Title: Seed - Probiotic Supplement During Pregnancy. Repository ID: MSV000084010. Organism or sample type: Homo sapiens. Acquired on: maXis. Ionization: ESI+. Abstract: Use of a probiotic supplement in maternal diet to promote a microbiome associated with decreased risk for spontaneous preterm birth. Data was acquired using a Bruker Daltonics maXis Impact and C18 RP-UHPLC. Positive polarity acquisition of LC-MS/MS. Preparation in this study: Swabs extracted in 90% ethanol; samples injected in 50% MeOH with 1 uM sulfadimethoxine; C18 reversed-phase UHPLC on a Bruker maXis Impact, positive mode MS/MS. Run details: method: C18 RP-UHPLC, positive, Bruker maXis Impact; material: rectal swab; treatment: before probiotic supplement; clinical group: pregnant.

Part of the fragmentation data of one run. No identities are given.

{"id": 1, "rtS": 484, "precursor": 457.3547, "mz": [93.069, 95.087, 109.102, 121.068, 133.103, 135.118, 137.132, 145.107, 147.118, 149.097, 149.132, 151.112, 175.147, 177.163, 187.146, 215.148, 215.179, 217.160, 229.080, 287.241, 297.225, 299.243, 411.330, 421.349, 422.355, 439.330, 439.359, 455.346, 457.354], "RelativeIntensity": [1, 1, 2, 1, 1, 1, 2, 1, 2, 1, 1, 1, 1, 1, 1, 1, 1, 1, 1, 1, 1, 1, 1, 2, 1, 1, 1, 2, 100]}

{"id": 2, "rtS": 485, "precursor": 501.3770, "mz": [125.098, 441.334, 442.214, 443.233, 463.320, 498.279, 499.344, 501.373], "RelativeIntensity": [2, 2, 2, 2, 2, 3, 7, 100]}

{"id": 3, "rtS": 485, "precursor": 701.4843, "mz": [261.105, 409.263, 438.280, 661.473, 698.438, 699.400, 699.467, 701.484], "RelativeIntensity": [1, 2, 2, 1, 1, 1, 6, 100]}

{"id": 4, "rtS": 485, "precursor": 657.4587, "mz": [653.944, 654.322, 654.432, 654.948, 655.344, 655.439, 657.457], "RelativeIntensity": [1, 1, 2, 1, 1, 9, 100]}

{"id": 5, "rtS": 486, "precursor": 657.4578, "mz": [123.118, 653.943, 654.361, 654.401, 654.441, 655.447, 657.457], "RelativeIntensity": [1, 2, 1, 1, 2, 8, 100]}

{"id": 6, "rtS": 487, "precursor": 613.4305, "mz": [203.019, 311.085, 399.314, 609.907, 610.341, 610.414, 611.360, 611.416, 613.432], "RelativeIntensity": [2, 1, 1, 1, 6, 3, 4, 13, 100]}

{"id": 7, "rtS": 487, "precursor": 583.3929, "mz": [133.105, 317.178, 365.141, 523.345, 558.020, 580.890, 581.399, 583.395], "RelativeIntensity": [2, 3, 3, 4, 3, 2, 10, 100]}

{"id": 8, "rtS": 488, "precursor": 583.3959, "mz": [217.126, 323.078, 558.014, 566.434, 580.422, 581.398, 583.396], "RelativeIntensity": [3, 2, 3, 2, 5, 9, 100]}

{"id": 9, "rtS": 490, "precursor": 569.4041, "mz": [313.197, 368.357, 389.257, 399.313, 566.421, 567.218, 567.313, 567.386, 569.404], "RelativeIntensity": [1, 1, 1, 1, 1, 1, 1, 7, 100]}

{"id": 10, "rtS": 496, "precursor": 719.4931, "mz": [479.251, 716.501, 716.968, 717.466, 717.510, 719.493], "RelativeIntensity": [1, 9, 3, 5, 9, 100]}

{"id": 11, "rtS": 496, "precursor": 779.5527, "mz": [337.109, 338.120, 445.303, 776.472, 776.546, 777.539, 779.552], "RelativeIntensity": [7, 2, 2, 4, 5, 5, 100]}

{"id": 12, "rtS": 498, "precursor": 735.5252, "mz": [337.108, 732.516, 733.510, 735.526], "RelativeIntensity": [4, 6, 11, 100]}

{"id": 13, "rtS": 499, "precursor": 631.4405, "mz": [269.137, 305.155, 335.220, 375.200, 627.449, 628.451, 629.401, 629.449, 631.441], "RelativeIntensity": [1, 1, 1, 1, 1, 2, 3, 5, 100]}

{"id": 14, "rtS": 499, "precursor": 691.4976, "mz": [137.107, 157.122, 291.215, 337.108, 679.467, 688.455, 689.481, 691.501], "RelativeIntensity": [2, 2, 2, 3, 2, 5, 8, 100]}

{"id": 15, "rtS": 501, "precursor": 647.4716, "mz": [113.978, 127.993, 165.975, 250.120, 301.214, 310.161, 311.165, 329.176, 331.216, 337.107, 342.149, 347.181, 349.189, 353.199, 359.220, 371.213, 505.290, 627.431, 644.416, 645.433, 647.470], "RelativeIntensity": [2, 3, 2, 4, 3, 6, 3, 3, 5, 14, 6, 4, 2, 3, 3, 4, 6, 2, 5, 9, 100]}

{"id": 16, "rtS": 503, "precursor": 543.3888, "mz": [171.100, 217.104, 223.056, 251.055, 485.352, 499.350, 507.341, 508.352, 540.403, 541.403, 543.389], "RelativeIntensity": [2, 2, 2, 3, 2, 2, 6, 3, 3, 10, 100]}

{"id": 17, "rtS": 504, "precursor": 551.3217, "mz": [377.201, 393.189, 395.201, 421.185, 449.253, 450.253, 451.268, 452.277, 477.248, 478.248, 479.253, 493.248, 495.211, 495.259, 496.263, 507.349, 519.305, 520.309, 549.310, 549.391, 551.321], "RelativeIntensity": [1, 1, 1, 2, 13, 3, 7, 2, 12, 3, 2, 1, 1, 6, 1, 1, 3, 1, 3, 1, 100]}

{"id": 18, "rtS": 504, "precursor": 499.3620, "mz": [496.344, 497.332, 497.377, 499.361], "RelativeIntensity": [6, 17, 18, 100]}

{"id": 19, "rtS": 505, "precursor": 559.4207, "mz": [207.102, 207.136, 519.304, 520.313, 521.307, 556.424, 557.405, 559.419], "RelativeIntensity": [4, 6, 14, 11, 4, 3, 12, 100]}

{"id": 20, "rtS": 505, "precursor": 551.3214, "mz": [384.208, 393.192, 449.251, 450.263, 451.268, 477.246, 478.248, 495.253, 496.257, 507.349, 515.320, 517.332, 519.305, 549.304, 549.376, 551.320], "RelativeIntensity": [3, 2, 24, 6, 6, 10, 4, 6, 2, 5, 2, 3, 8, 3, 7, 100]}

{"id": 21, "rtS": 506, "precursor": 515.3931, "mz": [161.131, 476.325, 477.331, 478.335, 495.354, 513.353, 515.394], "RelativeIntensity": [2, 2, 12, 3, 6, 10, 100]}

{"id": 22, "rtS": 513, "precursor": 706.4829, "mz": [261.110, 365.139, 703.325, 703.488, 704.471, 706.483], "RelativeIntensity": [6, 10, 4, 18, 10, 100]}

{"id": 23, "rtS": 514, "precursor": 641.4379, "mz": [228.129, 305.163, 306.165, 523.359, 545.353, 638.440, 639.313, 639.435, 639.514, 639.924, 641.437], "RelativeIntensity": [1, 4, 2, 2, 3, 3, 2, 4, 1, 1, 100]}

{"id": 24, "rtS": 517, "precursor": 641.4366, "mz": [161.131, 305.157, 311.292, 345.208, 638.438, 638.519, 639.309, 639.428, 641.439], "RelativeIntensity": [1, 5, 1, 1, 2, 1, 2, 3, 100]}

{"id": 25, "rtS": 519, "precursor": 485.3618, "mz": [483.348, 483.391, 485.363], "RelativeIntensity": [6, 6, 100]}

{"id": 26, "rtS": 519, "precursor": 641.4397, "mz": [277.109, 305.159, 311.293, 423.353, 638.398, 638.436, 639.332, 639.445, 641.445], "RelativeIntensity": [4, 12, 6, 3, 3, 6, 5, 8, 100]}

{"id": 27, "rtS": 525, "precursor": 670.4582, "mz": [170.118, 667.402, 667.488, 668.443, 668.489, 670.457], "RelativeIntensity": [2, 3, 7, 5, 4, 100]}

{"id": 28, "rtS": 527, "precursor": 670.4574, "mz": [667.399, 667.456, 667.510, 667.882, 668.415, 668.511, 670.458], "RelativeIntensity": [1, 2, 6, 1, 1, 2, 100]}

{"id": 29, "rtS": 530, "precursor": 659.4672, "mz": [117.092, 175.131, 227.127, 305.158, 313.201, 331.216, 371.246, 389.255, 447.302, 448.298, 483.374, 503.316, 505.327, 563.379, 621.413, 656.427, 657.344, 657.494, 659.458], "RelativeIntensity": [19, 8, 6, 31, 12, 6, 5, 15, 19, 9, 8, 7, 10, 17, 6, 8, 10, 100, 21]}

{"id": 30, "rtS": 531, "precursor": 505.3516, "mz": [237.034, 461.337, 463.324, 465.322, 503.355, 503.394, 505.352], "RelativeIntensity": [4, 5, 5, 5, 7, 4, 100]}

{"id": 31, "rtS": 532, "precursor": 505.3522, "mz": [437.341, 438.349, 460.330, 461.330, 462.333, 463.358, 503.317, 503.367, 505.352], "RelativeIntensity": [35, 9, 14, 33, 6, 7, 7, 9, 100]}

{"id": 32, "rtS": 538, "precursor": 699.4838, "mz": [117.091, 157.124, 175.134, 313.199, 331.214, 342.222, 349.181, 351.726, 380.246, 380.755, 389.250, 401.235, 409.272, 409.768, 438.293, 438.790, 447.293, 467.308, 467.812, 496.330, 503.327, 505.343, 525.362, 525.856, 546.374, 554.374, 583.394, 611.904, 612.410, 621.417, 632.434, 661.456, 670.465, 696.479, 697.494, 699.478], "RelativeIntensity": [2, 1, 3, 1, 1, 1, 2, 1, 3, 1, 2, 2, 4, 3, 5, 2, 5, 7, 4, 4, 2, 2, 2, 2, 1, 2, 1, 2, 1, 1, 2, 2, 2, 4, 3, 100]}

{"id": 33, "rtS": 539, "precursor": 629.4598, "mz": [299.065, 423.362, 424.368, 482.310, 608.042, 627.394, 627.476, 629.461], "RelativeIntensity": [4, 3, 7, 4, 3, 5, 15, 100]}

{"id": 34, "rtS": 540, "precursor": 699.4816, "mz": [117.092, 175.135, 233.174, 313.202, 331.218, 371.242, 380.252, 389.253, 390.262, 400.769, 409.270, 409.768, 429.281, 438.287, 438.791, 447.299, 467.307, 496.338, 505.333, 524.351, 525.359, 525.852, 554.359, 554.867, 563.387, 583.399, 583.897, 603.399, 612.411, 621.430, 661.447, 696.434, 696.513, 697.468, 697.511, 699.478], "RelativeIntensity": [1, 2, 1, 1, 1, 1, 1, 1, 1, 1, 2, 2, 1, 3, 2, 2, 2, 1, 1, 1, 1, 1, 1, 1, 1, 1, 1, 1, 1, 1, 1, 1, 1, 1, 2, 100]}

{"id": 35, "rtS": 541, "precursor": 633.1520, "mz": [73.048, 149.046, 167.054, 207.030, 223.064, 224.064, 225.060, 227.036, 267.004, 268.003, 268.997, 281.054, 283.052, 285.010, 286.015, 287.009, 299.061, 301.061, 302.064, 343.019, 355.073, 356.076, 357.071, 358.070, 359.028, 360.027, 361.029, 365.133, 373.098, 374.101, 578.709, 629.455, 630.466, 631.415, 631.462, 633.151], "RelativeIntensity": [1, 1, 1, 1, 3, 1, 2, 1, 1, 1, 1, 1, 1, 1, 1, 1, 1, 2, 1, 1, 2, 2, 3, 1, 1, 1, 1, 1, 1, 1, 1, 1, 2, 1, 1, 100]}

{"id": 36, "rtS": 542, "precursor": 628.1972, "mz": [73.048, 149.046, 167.058, 207.035, 223.063, 224.063, 225.043, 226.042, 266.998, 268.005, 268.998, 281.050, 282.052, 285.012, 286.009, 287.007, 297.082, 298.084, 299.063, 300.060, 341.020, 342.019, 355.071, 356.070, 357.068, 359.029, 360.029, 361.026, 371.102, 372.101, 373.089, 421.354, 429.088, 625.035, 625.328, 625.458], "RelativeIntensity": [6, 5, 5, 8, 42, 7, 19, 6, 9, 5, 4, 20, 11, 28, 7, 7, 4, 4, 21, 12, 9, 4, 100, 26, 22, 17, 8, 5, 18, 6, 6, 4, 11, 9, 9, 12]}

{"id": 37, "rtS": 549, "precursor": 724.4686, "mz": [467.330, 489.335, 593.347, 621.334, 622.324, 706.151, 706.499, 721.456, 721.496, 724.470], "RelativeIntensity": [5, 5, 8, 6, 5, 5, 8, 7, 8, 100]}

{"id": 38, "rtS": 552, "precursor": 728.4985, "mz": [505.331, 706.157, 724.827, 724.956, 725.154, 725.412, 725.499, 725.830, 725.964, 726.165, 726.498, 726.582, 726.837, 728.499], "RelativeIntensity": [1, 1, 1, 1, 2, 1, 10, 11, 1, 7, 4, 1, 1, 100]}

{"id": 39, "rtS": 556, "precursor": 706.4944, "mz": [87.044, 108.087, 117.091, 137.107, 157.121, 175.132, 365.138, 453.253, 467.308, 495.301, 525.354, 651.339, 653.358, 702.959, 703.476, 703.520], "RelativeIntensity": [20, 35, 100, 23, 22, 41, 33, 18, 21, 21, 17, 17, 57, 19, 22, 28]}

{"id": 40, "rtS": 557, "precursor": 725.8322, "mz": [117.093, 338.108, 424.372, 496.322, 611.276, 667.336, 668.332, 706.153, 707.155, 723.397, 723.545, 725.831], "RelativeIntensity": [3, 3, 4, 2, 4, 10, 4, 6, 2, 42, 5, 100]}
